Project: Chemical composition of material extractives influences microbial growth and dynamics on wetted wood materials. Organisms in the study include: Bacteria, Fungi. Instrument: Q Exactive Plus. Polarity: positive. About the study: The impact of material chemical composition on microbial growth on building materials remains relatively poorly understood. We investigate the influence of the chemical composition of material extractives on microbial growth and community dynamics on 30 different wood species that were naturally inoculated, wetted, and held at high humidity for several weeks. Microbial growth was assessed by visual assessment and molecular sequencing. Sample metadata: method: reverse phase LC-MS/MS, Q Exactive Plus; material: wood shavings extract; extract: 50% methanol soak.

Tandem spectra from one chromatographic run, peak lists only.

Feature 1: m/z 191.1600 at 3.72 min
```
59.0493 ... 100
105.9627 ... 41
149.9523 ... 27
154.9667 ... 15
57.0701 ... 12
174.0551 ... 9
125.9639 ... 8
101.0596 ... 7
149.0237 ... 4
126.9715 ... 3
113.9404 ... 3
131.9503 ... 3
73.0647 ... 3
110.0082 ... 3
119.0486 ... 3
137.9637 ... 3
173.0958 ... 3
131.9289 ... 2
84.9595 ... 2
128.9504 ... 2
108.9610 ... 2
145.1012 ... 2
```

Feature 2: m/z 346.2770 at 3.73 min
```
75.0261 ... 100
286.2195 ... 63
304.2303 ... 29
117.0730 ... 15
93.0366 ... 9
287.2221 ... 6
242.2305 ... 5
89.0416 ... 4
230.2105 ... 3
```

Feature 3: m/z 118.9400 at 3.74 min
```
91.0541 ... 100
115.9639 ... 12
75.0260 ... 10
102.0130 ... 9
56.9423 ... 8
77.0228 ... 8
72.9371 ... 8
88.0041 ... 7
76.0255 ... 7
92.0576 ... 6
56.9649 ... 4
73.0283 ... 4
58.0653 ... 3
77.0052 ... 3
101.0231 ... 3
70.0123 ... 3
118.9430 ... 3
90.9476 ... 3
113.9638 ... 2
60.9867 ... 2
61.0074 ... 2
78.9970 ... 2
59.0493 ... 2
```

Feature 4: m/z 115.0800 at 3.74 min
```
88.0756 ... 100
75.0260 ... 97
69.0699 ... 89
79.0541 ... 43
56.9651 ... 38
97.0648 ... 37
70.0651 ... 36
96.0806 ... 27
73.0647 ... 21
72.9370 ... 12
72.0806 ... 11
74.9373 ... 10
93.0365 ... 10
67.0541 ... 8
59.0492 ... 4
87.0439 ... 4
55.0543 ... 4
89.0413 ... 3
74.0602 ... 3
69.0334 ... 3
80.0575 ... 3
```

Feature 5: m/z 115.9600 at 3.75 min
```
75.0259 ... 100
88.0755 ... 55
69.0698 ... 21
70.0651 ... 17
56.9650 ... 15
59.0493 ... 12
93.0364 ... 9
97.0648 ... 7
72.0807 ... 6
74.9374 ... 6
89.0595 ... 5
73.0645 ... 5
89.0414 ... 5
```

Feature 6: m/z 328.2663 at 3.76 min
```
98.9840 ... 100
75.0260 ... 85
137.0598 ... 12
117.0729 ... 6
286.2179 ... 5
246.8631 ... 5
180.9947 ... 4
304.2299 ... 4
208.9893 ... 4
166.1328 ... 4
192.9945 ... 3
93.0365 ... 3
152.9503 ... 3
53.0424 ... 3
71.0460 ... 2
```

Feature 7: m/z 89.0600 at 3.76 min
```
61.0286 ... 100
56.9649 ... 90
72.0443 ... 64
70.0650 ... 49
89.0597 ... 16
72.0807 ... 16
84.0134 ... 6
70.0124 ... 6
```

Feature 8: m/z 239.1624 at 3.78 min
```
105.0334 ... 100
163.0751 ... 79
59.0494 ... 26
177.0546 ... 6
89.0597 ... 6
91.0539 ... 6
149.0596 ... 5
106.0368 ... 5
161.0599 ... 4
151.1511 ... 4
95.0851 ... 3
119.0855 ... 3
122.9358 ... 3
175.1473 ... 3
60.9895 ... 3
50.9310 ... 2
```

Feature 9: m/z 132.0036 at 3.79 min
```
72.9371 ... 100
113.9636 ... 63
115.9639 ... 26
75.0261 ... 20
73.0648 ... 15
117.9595 ... 13
88.0043 ... 11
90.9474 ... 10
87.0440 ... 10
105.0698 ... 9
78.9987 ... 9
89.0018 ... 6
79.9963 ... 5
91.0540 ... 5
71.0490 ... 3
86.0598 ... 3
127.9788 ... 2
115.0751 ... 2
```

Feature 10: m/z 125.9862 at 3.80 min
```
84.9596 ... 100
81.0697 ... 86
109.1009 ... 61
109.0281 ... 45
81.0334 ... 37
89.9397 ... 36
79.0540 ... 35
85.9453 ... 27
80.9925 ... 25
67.9348 ... 23
69.0334 ... 22
67.0540 ... 21
107.0850 ... 21
85.0644 ... 20
111.0203 ... 12
109.0647 ... 11
99.0440 ... 9
108.9613 ... 8
84.9370 ... 8
69.0697 ... 8
83.0488 ... 7
78.9970 ... 6
71.0487 ... 6
99.0030 ... 6
60.9866 ... 6
60.0887 ... 5
57.0336 ... 4
53.0388 ... 4
```

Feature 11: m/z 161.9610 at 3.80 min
```
105.0334 ... 100
121.0648 ... 44
145.0645 ... 41
89.0597 ... 41
74.9528 ... 34
118.9424 ... 34
55.9345 ... 32
72.9370 ... 27
57.0700 ... 25
90.9476 ... 24
101.9645 ... 22
131.0490 ... 21
84.9596 ... 20
119.9751 ... 19
117.9353 ... 16
56.9423 ... 11
100.9566 ... 10
135.0440 ... 10
73.0648 ... 10
55.0544 ... 10
69.0335 ... 10
79.0542 ... 9
133.0285 ... 9
105.9347 ... 8
73.9447 ... 8
75.0257 ... 8
145.9298 ... 8
103.0545 ... 7
116.9519 ... 7
117.9592 ... 7
59.0492 ... 7
119.0852 ... 7
117.0701 ... 6
89.9397 ... 6
147.0434 ... 6
107.0856 ... 6
```

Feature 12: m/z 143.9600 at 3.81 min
```
84.9596 ... 100
103.9554 ... 11
104.0084 ... 8
97.1010 ... 7
122.0189 ... 7
55.0544 ... 5
69.0698 ... 5
127.0391 ... 4
121.9663 ... 4
107.0855 ... 4
85.9452 ... 4
99.0439 ... 4
102.0129 ... 4
108.9613 ... 4
126.9718 ... 4
85.0281 ... 3
83.0854 ... 3
125.0959 ... 3
79.0540 ... 3
97.0648 ... 3
```

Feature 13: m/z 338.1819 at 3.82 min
```
84.0807 ... 100
170.0923 ... 30
190.0860 ... 20
127.0867 ... 14
321.1552 ... 6
233.0911 ... 5
```

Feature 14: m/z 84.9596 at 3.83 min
```
56.9649 ... 100
84.9596 ... 59
67.0542 ... 32
67.0167 ... 24
57.0337 ... 13
64.0925 ... 13
54.9597 ... 12
```

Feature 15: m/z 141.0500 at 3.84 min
```
113.9635 ... 100
95.0853 ... 66
98.9613 ... 36
81.0697 ... 34
126.9724 ... 28
72.9370 ... 27
100.9565 ... 27
108.9612 ... 26
56.9424 ... 26
97.9687 ... 25
126.0311 ... 21
60.0444 ... 19
67.0540 ... 19
111.0075 ... 17
67.9347 ... 15
81.0333 ... 13
118.9671 ... 12
82.0135 ... 7
123.0800 ... 7
116.9713 ... 6
85.9450 ... 5
98.0361 ... 5
123.1168 ... 5
97.0646 ... 5
110.9535 ... 4
127.9712 ... 4
99.9690 ... 4
83.0854 ... 4
118.9429 ... 3
57.9350 ... 3
99.9983 ... 3
52.9186 ... 3
```

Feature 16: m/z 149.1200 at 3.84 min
```
73.0647 ... 100
59.0493 ... 49
121.0282 ... 37
132.0034 ... 35
130.9662 ... 18
89.9398 ... 14
104.0086 ... 13
105.0332 ... 9
122.0189 ... 9
84.9597 ... 8
113.9401 ... 5
87.0438 ... 5
112.9556 ... 5
93.0331 ... 5
121.0645 ... 5
131.0490 ... 5
74.0680 ... 4
65.0384 ... 4
113.9633 ... 4
72.9369 ... 4
105.9628 ... 3
131.9504 ... 3
107.9502 ... 3
122.0317 ... 3
```

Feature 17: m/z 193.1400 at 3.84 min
```
59.0494 ... 100
107.9598 ... 21
151.9494 ... 14
147.0440 ... 14
119.0492 ... 9
161.0596 ... 8
135.0442 ... 7
57.0337 ... 4
133.0648 ... 4
147.0238 ... 3
137.9651 ... 3
157.9659 ... 3
58.0652 ... 3
60.0527 ... 2
146.9740 ... 2
165.0538 ... 2
101.0597 ... 2
108.9609 ... 2
111.9602 ... 2
```

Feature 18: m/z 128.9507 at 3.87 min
```
83.0854 ... 100
55.0545 ... 89
69.0699 ... 79
68.9971 ... 58
111.0802 ... 46
84.0807 ... 44
111.0438 ... 36
71.0491 ... 36
83.0489 ... 25
101.0598 ... 24
84.0443 ... 24
59.0493 ... 22
96.9609 ... 20
88.0756 ... 18
73.0646 ... 17
128.9509 ... 17
70.9417 ... 15
55.9346 ... 15
111.9681 ... 10
97.0283 ... 9
69.0334 ... 7
89.0590 ... 6
70.9577 ... 6
111.1166 ... 6
88.9323 ... 6
78.9970 ... 6
57.0700 ... 6
93.0697 ... 5
56.9650 ... 4
114.9710 ... 4
55.0180 ... 4
113.9560 ... 4
100.0241 ... 4
100.9911 ... 4
67.0542 ... 4
53.0481 ... 3
```

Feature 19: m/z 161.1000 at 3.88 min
```
84.9595 ... 100
113.9635 ... 79
133.0646 ... 59
118.0317 ... 43
75.0260 ... 29
99.9690 ... 28
92.0525 ... 24
97.9684 ... 22
98.9612 ... 15
114.9654 ... 15
117.9795 ... 14
72.9369 ... 13
117.0698 ... 12
101.0596 ... 11
114.9561 ... 11
125.9859 ... 10
56.9423 ... 10
74.0418 ... 7
141.9583 ... 7
105.0695 ... 4
87.0440 ... 4
116.9719 ... 3
136.0419 ... 3
115.9634 ... 3
56.9650 ... 3
133.1002 ... 3
127.9789 ... 2
119.0319 ... 2
129.0180 ... 2
143.9584 ... 2
129.0549 ... 2
```

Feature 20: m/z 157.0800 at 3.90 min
```
157.0835 ... 100
115.9640 ... 78
111.9681 ... 51
106.9918 ... 30
69.0699 ... 29
78.9971 ... 22
97.0647 ... 22
56.9650 ... 21
74.9374 ... 19
95.0856 ... 19
93.0697 ... 16
139.1115 ... 15
111.0804 ... 15
55.0543 ... 13
121.1009 ... 12
81.0696 ... 11
139.0752 ... 11
97.1009 ... 10
95.9733 ... 6
113.9634 ... 6
102.0911 ... 5
70.9417 ... 5
97.0282 ... 5
139.9632 ... 4
68.9968 ... 4
79.0540 ... 4
67.0541 ... 4
83.0489 ... 4
126.9552 ... 4
94.9654 ... 4
139.0384 ... 4
75.0260 ... 4
98.9612 ... 3
116.0694 ... 3
125.0230 ... 3
129.9795 ... 3
```

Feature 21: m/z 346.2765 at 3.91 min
```
75.0260 ... 100
286.2191 ... 64
304.2296 ... 24
117.0728 ... 16
93.0364 ... 8
287.2222 ... 6
89.0414 ... 5
242.2298 ... 5
230.2117 ... 5
76.0256 ... 2
```

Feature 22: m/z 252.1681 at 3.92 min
```
120.0569 ... 100
149.0232 ... 56
98.9840 ... 12
163.0753 ... 12
121.0601 ... 11
59.0493 ... 11
150.0266 ... 11
189.1411 ... 7
113.9636 ... 7
199.9588 ... 7
133.1010 ... 6
80.0047 ... 5
```

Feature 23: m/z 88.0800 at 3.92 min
```
56.9650 ... 100
70.0651 ... 51
61.0286 ... 42
72.0443 ... 21
70.9803 ... 5
61.0074 ... 5
70.0123 ... 4
```

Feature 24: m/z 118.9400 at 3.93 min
```
91.0541 ... 100
75.0258 ... 13
115.9636 ... 12
77.0227 ... 11
72.9370 ... 10
56.9423 ... 9
101.0234 ... 9
118.9426 ... 7
76.0256 ... 4
102.0130 ... 4
56.9648 ... 4
58.0653 ... 4
92.0574 ... 4
113.9638 ... 3
88.0040 ... 3
90.9474 ... 3
77.0052 ... 3
79.0540 ... 3
73.0282 ... 2
74.9528 ... 2
92.0523 ... 2
78.9971 ... 2
```

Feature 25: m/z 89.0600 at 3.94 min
```
61.0285 ... 100
56.9650 ... 92
72.0444 ... 68
70.0650 ... 34
89.0598 ... 12
72.0806 ... 11
56.9220 ... 7
70.0128 ... 6
78.8791 ... 5
64.0445 ... 5
```

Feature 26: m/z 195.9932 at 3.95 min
```
81.0333 ... 100
163.0750 ... 50
113.9402 ... 33
109.0282 ... 31
113.9636 ... 26
131.9508 ... 17
154.9666 ... 17
137.0596 ... 16
89.0595 ... 16
177.0906 ... 15
126.9718 ... 15
83.9296 ... 13
108.9613 ... 12
82.0366 ... 12
85.9453 ... 12
109.9588 ... 11
151.0387 ... 11
164.0790 ... 10
125.9641 ... 9
177.1635 ... 8
121.0647 ... 8
84.9376 ... 5
107.0489 ... 4
51.9401 ... 4
179.1066 ... 4
161.0957 ... 4
119.0490 ... 4
73.0284 ... 4
147.0435 ... 4
85.0284 ... 4
119.0853 ... 4
92.9663 ... 3
177.0539 ... 3
72.9369 ... 3
179.0697 ... 3
125.0591 ... 3
```

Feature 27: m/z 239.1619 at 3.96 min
```
105.0335 ... 100
163.0750 ... 74
59.0493 ... 28
177.0551 ... 19
149.0601 ... 14
91.0541 ... 6
103.0754 ... 5
193.0492 ... 5
221.0845 ... 4
203.0332 ... 4
175.0383 ... 4
166.7906 ... 4
131.0500 ... 4
119.0856 ... 4
81.0694 ... 4
106.0360 ... 3
231.0741 ... 3
89.9629 ... 3
109.1003 ... 3
67.0899 ... 3
107.1446 ... 3
63.9293 ... 3
```

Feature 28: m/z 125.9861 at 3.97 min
```
84.9596 ... 100
81.0698 ... 65
89.9397 ... 43
109.1011 ... 41
81.0334 ... 41
109.0283 ... 27
67.9348 ... 26
69.0336 ... 25
85.9451 ... 19
79.0539 ... 18
80.9924 ... 17
99.0031 ... 15
83.0488 ... 15
99.0439 ... 15
67.0542 ... 14
85.0646 ... 14
109.0646 ... 12
71.9290 ... 12
107.0857 ... 11
108.9612 ... 7
56.9649 ... 7
84.9372 ... 7
107.9502 ... 6
111.0203 ... 6
78.9967 ... 5
69.0699 ... 5
71.0490 ... 4
85.0283 ... 4
55.0543 ... 4
60.9864 ... 4
97.0643 ... 4
108.0434 ... 3
82.0178 ... 3
72.9372 ... 3
57.0335 ... 3
102.8757 ... 3
```

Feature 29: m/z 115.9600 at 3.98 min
```
75.0260 ... 100
88.0756 ... 46
56.9650 ... 19
69.0699 ... 18
70.0651 ... 18
59.0493 ... 11
93.0366 ... 9
97.0647 ... 8
74.9375 ... 7
72.0807 ... 6
89.0595 ... 6
73.0647 ... 6
89.0415 ... 5
98.9613 ... 4
```

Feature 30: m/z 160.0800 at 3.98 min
```
113.9635 ... 100
97.9686 ... 25
118.0317 ... 17
72.9370 ... 15
75.0259 ... 12
141.9585 ... 12
92.0525 ... 9
56.9424 ... 8
133.0646 ... 8
127.9791 ... 6
136.0424 ... 3
114.9654 ... 2
74.0420 ... 2
90.9477 ... 2
96.9608 ... 2
```

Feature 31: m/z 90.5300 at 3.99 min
```
56.9650 ... 100
72.9370 ... 29
65.0386 ... 23
72.0806 ... 13
70.0125 ... 12
61.0073 ... 10
79.0178 ... 3
71.0291 ... 3
```

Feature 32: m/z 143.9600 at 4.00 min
```
84.9595 ... 100
103.9552 ... 9
122.0189 ... 8
97.1010 ... 7
55.0544 ... 7
104.0086 ... 7
126.9716 ... 4
85.9453 ... 4
83.0853 ... 4
81.0696 ... 4
108.9611 ... 3
71.0490 ... 3
121.9659 ... 3
85.0282 ... 3
99.0441 ... 3
107.0853 ... 3
125.0961 ... 3
```

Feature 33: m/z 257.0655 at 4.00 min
```
88.0756 ... 100
147.0438 ... 63
119.0490 ... 27
107.0489 ... 24
123.0438 ... 22
195.0653 ... 10
163.0747 ... 10
125.0592 ... 9
177.0539 ... 9
193.0496 ... 6
167.0697 ... 6
151.0746 ... 6
203.0324 ... 6
179.0341 ... 6
175.0384 ... 5
105.0332 ... 5
134.9357 ... 4
78.8854 ... 4
103.1395 ... 4
```

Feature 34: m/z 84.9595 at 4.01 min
```
56.9650 ... 100
67.0543 ... 61
84.9595 ... 28
67.0166 ... 24
57.0338 ... 16
```

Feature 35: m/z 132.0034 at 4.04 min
```
72.9370 ... 100
113.9635 ... 69
75.0259 ... 26
115.9637 ... 20
88.0042 ... 13
73.0647 ... 12
87.0438 ... 9
90.9475 ... 9
117.9591 ... 9
105.0697 ... 8
78.9986 ... 6
91.0540 ... 5
127.9788 ... 4
89.0017 ... 3
86.0596 ... 2
```

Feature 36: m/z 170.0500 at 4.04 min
```
141.0544 ... 100
170.0526 ... 21
142.0578 ... 19
128.9506 ... 10
126.0311 ... 5
96.9610 ... 4
107.0854 ... 4
111.0075 ... 4
107.9597 ... 3
93.0698 ... 2
123.1164 ... 2
```

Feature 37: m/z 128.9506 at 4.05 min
```
83.0854 ... 100
55.0545 ... 98
69.0698 ... 85
68.9971 ... 47
71.0492 ... 44
111.0802 ... 42
84.0806 ... 41
101.0595 ... 33
88.0758 ... 27
83.0489 ... 23
59.0491 ... 22
96.9607 ... 22
128.9505 ... 21
84.0443 ... 20
111.9681 ... 20
111.0437 ... 19
70.9417 ... 18
73.0645 ... 18
69.0333 ... 15
55.9346 ... 14
73.0120 ... 6
55.0179 ... 6
89.0595 ... 6
114.9714 ... 6
67.0541 ... 5
93.0697 ... 4
82.0171 ... 4
57.0699 ... 4
57.0338 ... 4
82.8896 ... 3
91.9389 ... 3
102.0133 ... 3
```

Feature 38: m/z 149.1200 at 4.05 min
```
73.0647 ... 100
59.0494 ... 52
121.0283 ... 41
132.0035 ... 31
130.9663 ... 21
89.9396 ... 15
104.0085 ... 14
105.0331 ... 14
122.0191 ... 10
113.9636 ... 7
65.0384 ... 6
131.0491 ... 6
93.0333 ... 6
72.9369 ... 5
87.0436 ... 5
84.9596 ... 4
113.9400 ... 4
74.0676 ... 4
131.9293 ... 4
112.9557 ... 3
121.0642 ... 2
122.0318 ... 2
96.0328 ... 2
80.9924 ... 2
93.0699 ... 2
```

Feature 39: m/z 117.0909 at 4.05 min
```
75.0260 ... 100
59.0493 ... 17
88.0755 ... 16
89.0596 ... 9
93.0365 ... 9
76.0254 ... 7
70.0651 ... 6
117.0910 ... 6
98.9612 ... 4
89.0414 ... 4
56.9649 ... 4
73.0646 ... 3
72.0807 ... 3
100.1117 ... 3
92.0524 ... 3
58.0652 ... 3
99.0439 ... 3
76.0293 ... 2
```

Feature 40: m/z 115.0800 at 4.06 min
```
75.0260 ... 100
69.0699 ... 96
88.0756 ... 92
56.9650 ... 40
97.0647 ... 38
79.0542 ... 38
70.0650 ... 32
73.0647 ... 25
96.0806 ... 23
74.9375 ... 13
72.9370 ... 12
72.0806 ... 10
93.0363 ... 8
71.0490 ... 4
59.0492 ... 4
89.0415 ... 4
55.0544 ... 4
55.0180 ... 3
67.0542 ... 3
68.0494 ... 3
80.0572 ... 3
59.0311 ... 3
```
